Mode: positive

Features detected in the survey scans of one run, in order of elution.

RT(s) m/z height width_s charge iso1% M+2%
504 124.958 4.1e0 5 - - -
505 111.983 2.5e1 2 - - -
505 165.992 6.1e0 4 - - -
507 113.016 1.6e1 3 - - -
507 102.018 7.4e0 5 - - -
507 159.970 1.3e1 4 - - -
508 143.959 1.7e1 5 - - -
508 113.060 3.0e0 5 - - -
509 111.982 2.7e1 7 - - -
509 147.960 4.1e0 3 - - -
509 149.951 8.7e0 4 - - -
509 363.806 3.0e0 5 - - -
510 453.786 2.0e0 5 - - -
511 110.522 4.1e0 7 - - -
511 176.967 5.1e0 4 - - -
511 146.988 3.9e0 4 - - -
511 109.520 3.0e0 5 - - -
512 115.968 1.7e1 3 - - -
512 138.985 3.0e0 2 - - -
513 114.977 1.1e1 4 - - -
513 114.016 3.0e0 4 - - -
513 112.965 1.1e1 7 - - -
513 101.070 4.1e0 8 - - -
513 109.023 3.0e0 5 - - -
514 139.989 2.3e1 4 - - -
514 156.968 1.7e1 7 - - -
514 303.895 1.1e1 4 - - -
514 125.974 4.1e0 5 - - -
514 112.520 9.1e0 9 - - -
514 126.968 7.1e0 4 - - -
515 160.973 3.0e0 4 - - -
515 137.992 5.9e0 4 - - -
516 154.997 1.5e1 8 - - -
516 102.131 3.0e0 4 - - -
517 111.985 2.3e1 9 - - -
517 102.017 6.1e0 3 - - -
517 143.041 4.1e0 4 - - -
518 112.959 1.4e1 3 - - -
518 165.992 7.1e0 6 - - -
518 100.016 6.1e0 6 - - -
